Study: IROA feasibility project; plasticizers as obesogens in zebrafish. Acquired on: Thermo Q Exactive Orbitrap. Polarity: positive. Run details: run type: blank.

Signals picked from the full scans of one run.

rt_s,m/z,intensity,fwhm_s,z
596,447.292,4.5e4,5,-
596,141.127,3.4e4,6,-
596,139.075,1.8e4,7,-
596,442.336,1.0e5,5,1
596,102.007,1.0e5,7,-
596,425.311,4.2e4,5,1
597,90.550,6.5e4,1,-
597,89.008,2.0e4,7,-
597,153.091,1.8e4,6,-
597,99.506,1.6e4,5,-
597,98.515,1.6e4,3,-
597,255.121,3.9e4,3,-
597,112.520,3.4e4,14,-
597,192.090,2.0e4,2,-
597,286.237,1.6e4,3,-
597,205.158,7.6e4,4,1
597,367.209,1.9e4,2,-
597,328.218,1.8e4,3,-
597,159.117,1.7e4,1,-
598,181.093,2.1e4,3,-
598,222.147,3.9e4,13,-
598,187.147,3.0e4,3,-
598,99.080,1.9e4,6,-
598,225.111,1.6e4,1,-
599,151.112,1.3e5,26,-
599,99.558,2.2e4,6,-
599,167.070,1.8e4,4,-
599,90.506,6.4e4,2,-
599,70.514,4.3e4,3,-
599,152.016,6.8e4,7,-
599,99.014,6.6e4,23,-
599,200.164,3.3e4,13,-
599,101.926,1.7e4,3,-
600,90.507,6.4e4,3,-
600,239.162,1.9e4,3,-
600,169.045,1.8e4,17,-
601,81.014,2.2e4,6,-
601,172.996,1.6e4,13,-
601,70.514,4.3e4,20,-
601,108.517,2.1e4,7,-
601,184.485,1.7e4,5,-
601,102.006,1.0e5,6,-
601,73.532,7.1e4,4,-
602,82.519,2.9e4,10,-
602,157.122,3.2e4,5,-
602,133.556,2.5e4,14,-
603,237.145,2.7e4,14,-
603,212.164,2.2e4,2,-
603,89.107,2.0e4,5,-
603,187.133,4.2e4,2,-
603,230.174,3.8e4,2,-
603,123.116,2.4e4,5,-
603,137.096,1.9e4,5,-
603,155.106,1.3e5,3,1
603,195.101,1.7e4,4,-
603,83.517,7.8e4,2,-
603,133.101,5.3e4,24,-
603,154.070,2.7e4,2,-
603,197.153,1.7e4,8,-
603,205.083,1.7e4,1,-
604,102.007,9.5e4,2,-
604,209.115,5.6e4,18,-
604,119.086,5.4e4,8,-
604,213.146,2.8e4,3,-
604,152.115,1.8e4,8,-
604,173.117,1.6e4,4,-
604,191.164,2.6e4,3,-
604,73.532,6.5e4,2,-
604,331.248,2.6e4,2,-
604,313.236,2.3e4,2,-
604,349.257,5.3e4,2,-
604,195.161,4.1e4,2,-
604,214.619,3.5e4,2,-
604,118.047,1.7e4,3,-
604,217.106,1.7e4,3,-
604,371.239,1.6e4,2,-
605,216.195,4.0e4,2,-
605,81.014,2.6e4,3,-
605,342.263,2.1e4,2,-
605,295.227,1.7e4,2,-
605,217.142,1.6e4,2,-
605,91.524,1.0e5,40,-
605,103.037,7.1e4,208,-
605,238.177,4.7e4,2,-
605,158.190,4.6e4,3,-
605,237.109,3.9e4,3,-
605,83.038,3.4e4,2,-
605,103.532,3.3e4,68,-
605,145.065,2.5e4,6,-
605,101.509,1.6e4,2,-
606,83.517,7.8e4,2,-
606,81.014,2.9e4,1,-
606,186.149,4.2e4,23,-
606,385.182,1.6e4,1,-
606,202.216,1.6e4,2,-
607,90.548,8.3e4,6,-
607,90.504,8.0e4,12,-
607,73.532,6.1e4,2,-
607,177.113,2.2e4,5,-
607,102.061,1.1e5,18,-
